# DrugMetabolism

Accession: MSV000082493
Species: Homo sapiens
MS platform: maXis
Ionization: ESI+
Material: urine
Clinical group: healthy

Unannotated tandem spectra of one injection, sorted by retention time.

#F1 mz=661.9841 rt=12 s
112.892 144
114.890 304
122.925 227
135.972 224
216.917 160
221.033 138
226.939 154
242.931 163
248.866 266
250.864 195
255.968 157
278.890 147
304.892 192
368.875 199
408.936 141
468.797 144
526.763 211
659.986 999

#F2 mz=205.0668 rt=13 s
101.982 55
116.075 55
116.990 62
136.045 113
141.099 89
142.918 106
144.988 349
146.997 55
162.993 89
181.010 127
195.033 62
203.153 86
205.064 999

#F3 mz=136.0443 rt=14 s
76.029 73
136.045 999

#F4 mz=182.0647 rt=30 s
89.932 94
126.033 139
141.957 613
149.989 153
155.051 495
157.969 297
159.967 400
165.041 89
167.040 119
177.985 84
182.068 999

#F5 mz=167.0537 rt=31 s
84.954 126
124.048 139
125.044 37
125.982 30
132.071 25
140.964 43
143.992 58
151.069 25
167.053 999

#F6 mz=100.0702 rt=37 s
82.050 34
100.070 999

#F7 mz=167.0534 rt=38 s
84.954 22
102.967 9
110.027 44
120.076 250
121.078 41
125.979 19
131.054 7
132.049 7
136.008 10
143.993 25
148.071 8
149.058 23
150.962 8
162.006 10
167.053 999

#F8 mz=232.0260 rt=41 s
93.029 22
97.023 28
110.055 89
111.059 14
152.068 999
153.071 116
153.095 14
163.063 14
166.914 16
167.086 15
188.921 18
190.003 14
209.945 19
211.019 22
213.921 20
221.069 17
225.998 23
232.028 719

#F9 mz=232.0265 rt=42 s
108.040 14
110.061 34
152.067 999
153.069 105
179.055 14
186.951 11
190.950 15
196.021 12
197.013 16
232.026 544

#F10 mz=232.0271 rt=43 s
110.050 56
144.955 24
152.067 999
153.070 114
153.100 38
154.111 18
170.968 41
188.919 33
197.007 40
208.928 29
216.155 33
232.028 552

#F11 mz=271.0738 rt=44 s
140.015 492
141.014 46
142.029 43
157.193 28
161.013 36
164.064 34
166.027 138
182.025 999
183.024 41
184.016 101
208.013 31
208.039 351
223.910 32
225.071 208
226.070 34
229.061 90
254.051 125
271.071 485

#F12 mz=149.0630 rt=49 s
105.025 999
121.022 238

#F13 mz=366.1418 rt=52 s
196.126 281
245.104 239
263.084 366
267.021 323
282.888 239
290.874 323
296.869 999
361.048 281
366.140 971

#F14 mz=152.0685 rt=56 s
107.034 121
110.055 211
111.965 55
128.019 80
152.067 999

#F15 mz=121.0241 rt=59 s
78.980 21
121.023 999

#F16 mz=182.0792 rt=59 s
85.870 49
108.039 257
113.958 44
140.062 76
140.082 44
141.964 169
152.950 33
159.946 51
159.964 80
161.970 33
164.104 40
170.967 42
182.078 999

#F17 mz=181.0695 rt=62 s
84.954 170
138.062 185
139.967 57
159.973 96
163.046 87
163.914 96
181.068 999

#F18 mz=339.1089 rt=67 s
144.988 19
180.940 16
189.023 20
234.907 28
270.859 20
296.891 23
337.104 999
339.110 116

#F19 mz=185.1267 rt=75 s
100.068 113
109.954 38
125.055 34
125.102 98
126.088 204
126.106 45
143.119 145
144.992 34
154.062 34
159.970 48
160.967 32
161.968 43
163.935 73
167.114 59
170.072 32
174.975 43
179.024 41
185.125 999

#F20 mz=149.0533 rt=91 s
105.032 999
106.033 648
143.029 648

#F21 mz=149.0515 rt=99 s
106.025 512
131.999 410
146.997 999

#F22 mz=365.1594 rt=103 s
159.024 396
243.148 375
278.889 333
326.375 437
340.864 458
347.848 562
357.947 999

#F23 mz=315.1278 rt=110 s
97.018 40
105.027 101
149.055 999
150.059 193
151.065 31
244.979 63
266.950 43
273.889 56

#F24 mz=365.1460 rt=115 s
186.027 999
209.009 699
227.991 833
243.097 699
302.945 633
304.871 666
316.888 566
323.901 999
329.794 599
347.250 899
357.902 733

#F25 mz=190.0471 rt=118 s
97.094 74
98.999 67
105.955 72
134.093 64
135.076 47
144.044 126
146.970 40
154.966 112
157.066 77
162.056 226
188.091 97
190.049 999

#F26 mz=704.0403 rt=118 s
83.017 102
211.064 45
371.096 45
402.875 30
424.774 41
461.899 30
483.877 30
509.084 32
558.838 41
573.669 32
583.327 63
588.948 35
622.028 39
624.623 35
644.011 999
645.016 181
645.483 41

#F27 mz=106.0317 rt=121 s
95.043 535
96.046 511
106.033 999

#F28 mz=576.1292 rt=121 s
192.031 98
210.046 124
219.022 84
236.022 175
337.960 94
355.035 185
365.137 128
396.102 84
397.069 282
398.071 172
399.071 94
400.066 84
415.081 999
419.029 121
433.864 111
516.989 87
518.261 158
548.516 94

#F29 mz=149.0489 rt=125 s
105.955 689
110.004 964
130.083 724
131.999 999

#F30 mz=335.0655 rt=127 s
83.017 45
149.072 47
150.051 30
150.075 32
152.035 77
203.988 27
232.099 36
248.041 74
249.031 33
264.917 27
267.059 41
268.935 50
291.020 35
293.065 42
309.850 36
314.034 29
319.936 30
335.070 999
